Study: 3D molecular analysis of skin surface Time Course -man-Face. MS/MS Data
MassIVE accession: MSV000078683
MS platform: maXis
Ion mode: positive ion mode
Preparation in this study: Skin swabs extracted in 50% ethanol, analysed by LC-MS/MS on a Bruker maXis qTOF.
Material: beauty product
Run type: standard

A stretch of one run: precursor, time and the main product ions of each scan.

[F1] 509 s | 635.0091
High (30-100%): m/z 226.9513	362.9304	598.3999	430.9189	263.1212	363.9378	632.4243	431.9064	429.1785
Mid (10-30%): m/z 321.2155	599.8873	566.8818	226.9872	158.9639	565.1226	160.9612	330.2576	500.9027

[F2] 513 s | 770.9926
High (30-100%): m/z 226.9501	566.8873	498.8973	362.9236	634.8876
Mid (10-30%): m/z 252.8864	158.9665	362.8383	294.9481	502.8008	505.3506	390.9550	567.8945	748.2122	326.3511	363.9378	430.9144	499.9023

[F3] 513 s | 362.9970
High (30-100%): m/z 226.9520	158.9839
Mid (10-30%): m/z 90.9752	158.9623	237.0447	361.3199	361.2488	360.3422	227.9624	360.3157	361.3547	320.9161

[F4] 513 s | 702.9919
High (30-100%): m/z 430.9184	566.8815	226.9510	498.9120	373.0396	362.9231
Mid (10-30%): m/z 634.8705	499.9061	677.6249	679.3190	431.9054	158.9659	227.9561	432.9238	362.9572	381.3755	695.9824	294.9344

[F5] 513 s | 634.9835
High (30-100%): m/z 226.9504	430.9123	498.9086
Mid (10-30%): m/z 566.8979	633.4370	362.9193	521.4430	158.9725	363.9226	364.9288	631.4395	598.8915	431.9023	503.4343	579.2285	176.1932	393.3025	633.3299

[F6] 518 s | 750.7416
High (30-100%): m/z 413.2637	414.2702	393.2933	678.4692	749.0123
Mid (10-30%): m/z 747.4944	362.9331	415.1823	514.8604	409.3147	360.3234	243.9382	365.1417	378.2437	314.2316	415.2634	136.0570	410.1763

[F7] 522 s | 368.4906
High (30-100%): m/z 243.2150	366.1426	97.1020	152.1525	299.2094	287.1915	127.0319	298.2331
Mid (10-30%): m/z 329.2392
Low (0-10%): m/z 254.0513

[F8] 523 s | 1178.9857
High (30-100%): m/z 226.9542	1042.8030	362.9267	839.6749	1134.9094
Mid (10-30%): m/z 1111.2942	363.9269	770.8341	419.2697	1110.8129	430.9160	1112.8794	566.8788	825.7341	641.1480	974.7914	932.7672	515.8994

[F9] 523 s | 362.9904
High (30-100%): m/z 226.9529
Mid (10-30%): m/z 360.3172	159.9712	158.9660	226.1134	282.8236	361.2871	156.9493	311.0949	253.1314	361.1624	361.3300
Low (0-10%): m/z 361.2380	360.3590

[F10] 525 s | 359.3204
High (30-100%): m/z 226.9512	158.9625	115.0019	181.9931	294.9418	357.1934	268.2682
Mid (10-30%): m/z 117.0414	355.6989	120.8525	121.0384
Low (0-10%): m/z 227.0535	194.8391	291.2473

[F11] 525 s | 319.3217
High (30-100%): m/z 259.2445	191.1446	264.1757	184.8860
Mid (10-30%): m/z 119.0856	177.0205	269.2231	105.0692	187.1456

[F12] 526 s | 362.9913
High (30-100%): m/z 226.9525	158.9623	360.3230	361.3297
Mid (10-30%): m/z 179.8393	361.1960	247.0951	319.2188	228.9542	319.1513	261.0236	361.2451	176.9703	361.2716	227.0461	227.2240

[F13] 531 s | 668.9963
High (30-100%): m/z 294.9479	283.2611	430.9108	158.9653	362.9279	299.0920	579.3956	226.9530	166.0320	429.0876	665.3992	554.8759	311.2978	299.1230	634.8789	433.0684	667.3245	434.0789

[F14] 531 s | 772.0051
High (30-100%): m/z 498.9080	226.9513	566.8937	430.9126	634.8744	158.9650	739.0186	362.9271	702.8604	769.5906	416.2038	705.3478	279.0923	109.0240
Mid (10-30%): m/z 285.0279	227.9740	706.8488	634.1506

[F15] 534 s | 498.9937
High (30-100%): m/z 226.9519	362.9232
Mid (10-30%): m/z 158.9650	227.9559	467.7935	496.3188	480.3343	182.8307	322.2783	201.8409	294.9368	430.9772	297.0111	430.9139	362.9857
Low (0-10%): m/z 459.3020	431.9059	301.2042

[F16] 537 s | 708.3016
High (30-100%): m/z 226.9499	673.6394	504.2427	706.4214	580.8431	362.9181	329.2393	566.8832	627.3929	506.3619	507.1230	330.8870	432.9200	416.9635	430.8987	430.9317	512.8362	572.1375

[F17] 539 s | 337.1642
High (30-100%): m/z 225.7631	321.3170	146.9885	304.3085	299.8699	335.1255	306.0562	335.1694	158.9613
Mid (10-30%): m/z 252.7987

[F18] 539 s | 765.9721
High (30-100%): m/z 226.9516	566.9124	393.2954	634.8810	362.9249
Mid (10-30%): m/z 285.3336	677.9506	158.9693	294.9342	498.0353	498.8982	227.9590	289.0614	90.9752	634.9174	426.8163	760.8239	762.0226

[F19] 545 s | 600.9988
High (30-100%): m/z 226.9511	430.9127	362.9242
Mid (10-30%): m/z 598.4014	503.3308	475.0740	598.3041	498.9141	217.0858	597.4044	421.7850	598.8881	381.2933	205.9731	252.9092	467.7932	570.8572	90.9770

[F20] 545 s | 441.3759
High (30-100%): m/z 371.1621	393.1865	226.9564	439.1478	375.3197
Mid (10-30%): m/z 310.9355	374.3647	439.2436	439.7523
Low (0-10%): m/z 203.7962

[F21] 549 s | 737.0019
High (30-100%): m/z 430.9127	158.9644	226.9530	457.3171	131.9699	735.4952	295.9353	609.0445	230.9320	128.9508	568.2697
Mid (10-30%): m/z 362.9365	409.1083	244.9699	548.9081	726.1083	366.9138	531.1970

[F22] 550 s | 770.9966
High (30-100%): m/z 226.9513	498.8981	158.9647	362.9252	430.9106	634.8748	566.8858
Mid (10-30%): m/z 768.5076	767.8846	767.5551	217.9039	638.8607	227.9494	337.1049	358.8324	534.7047	702.8650	294.9361

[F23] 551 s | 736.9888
High (30-100%): m/z 430.9166	226.9519	735.4647	362.9309	238.1448	109.0301	158.9719
Mid (10-30%): m/z 142.0653	716.7551	723.8008	566.8805	558.8976	600.8754	671.5744	277.1747	634.8823	666.5840	734.5556

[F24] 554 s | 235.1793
High (30-100%): m/z 210.9031	220.8321	214.8904	214.0094	191.8734

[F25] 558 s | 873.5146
High (30-100%): m/z 226.9511	362.9278	498.8988	158.9704	870.8240	871.7927	430.9181	599.8811	228.9657	508.1388	566.8899	329.2455	813.6309	869.5867	830.3728	583.8748	838.8221	634.8711

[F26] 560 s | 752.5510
High (30-100%): m/z 709.3800	710.3895	711.3839	692.9726	712.3908	693.3521	695.3499	614.4069	315.2754	729.9621	272.1874	226.9577	748.1945	637.2991	716.9882	619.5349	694.3530	714.3766

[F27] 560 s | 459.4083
High (30-100%): m/z 393.3224	361.3011	457.3064	256.9632	450.1112	252.8725	393.2946	347.2892	446.2753	256.9900	457.1941	362.7732
Mid (10-30%): m/z 448.9052	457.0963

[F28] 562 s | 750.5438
High (30-100%): m/z 710.3854	709.3809	711.3724	695.3613	716.5046	693.3546	696.3473	226.9513	748.8641	335.0454	336.2406	487.1846	597.2199	704.4127
Mid (10-30%): m/z 471.1665	653.3256	724.7914	161.1301

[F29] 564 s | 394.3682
High (30-100%): m/z 242.2912	280.1965	321.2046	329.8888	390.6519	392.3560	261.1423	323.2467	352.8080	348.9372	356.0432	392.2457	251.1696	389.0262
Mid (10-30%): m/z 391.4307	392.8052	362.4252

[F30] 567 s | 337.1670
High (30-100%): m/z 243.0314	193.9094	301.8774	303.3063	91.1174	321.1507	335.1508	227.2805
Mid (10-30%): m/z 227.2595

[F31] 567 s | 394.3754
High (30-100%): m/z 226.9486	135.0968	178.9785	102.0914	376.2110	390.8913	201.9990	324.0550	392.3200	131.9700	394.3712	362.9209
Mid (10-30%): m/z 187.9024

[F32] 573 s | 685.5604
High (30-100%): m/z 681.9885	311.2901	680.3232	226.9540	682.7844	356.9099	683.6474	546.1670	431.9135	617.5162	571.5411	480.8742	619.5047	137.8512	383.1984	465.2196	481.0051	283.2606

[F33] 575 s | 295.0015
High (30-100%): m/z 226.9501	158.9665
Mid (10-30%): m/z 227.9499	293.1418	293.1974	197.1189	224.9957	293.1675	87.8906	159.9633	84.9270	229.1593
Low (0-10%): m/z 158.9888

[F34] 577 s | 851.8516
High (30-100%): m/z 539.3958	228.9509	226.9554	481.3432	663.4147	833.3105	849.5916	810.8535	224.2385	567.8769	294.9409
Mid (10-30%): m/z 451.3776	849.2612	651.8673	542.4091	235.1252	381.1381	393.3485

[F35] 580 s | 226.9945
High (30-100%): m/z 158.9641
Mid (10-30%): m/z 213.1448	225.1124	93.9489	90.9763	143.9634	210.1097	145.9533	225.1447
Low (0-10%): m/z 147.1041

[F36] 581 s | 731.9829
High (30-100%): m/z 362.9202	226.9499	430.9083	713.7283	718.6464	208.1940	552.9280	663.1891	226.8759	730.1940	717.4739	517.4982	729.3873	215.1940	566.8935	694.9531	382.8017	498.9229

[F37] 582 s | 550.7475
High (30-100%): m/z 277.1120	434.8995	298.3413	525.3054	226.9630	548.3685	201.0843	299.3465	367.0401	414.9467	313.2693	230.9233	208.1109	283.2475	479.9158	430.9226
Mid (10-30%): m/z 407.1963	513.0380

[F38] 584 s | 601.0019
High (30-100%): m/z 430.9191	362.9219	468.2965	598.3920	226.9545	467.0151	431.1581	185.0291	294.9614	286.2816	301.2214	394.8733	499.8966	282.2944	533.3545	598.8981	599.3655
Mid (10-30%): m/z 177.8177

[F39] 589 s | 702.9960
High (30-100%): m/z 430.9155	226.9498	158.9660	498.9018	362.9283
Mid (10-30%): m/z 566.8868	634.8775	701.4138	700.4813	567.8979	489.8700
Low (0-10%): m/z 699.4759	320.9046	242.9165	431.9176	567.9379	145.0990	335.4019
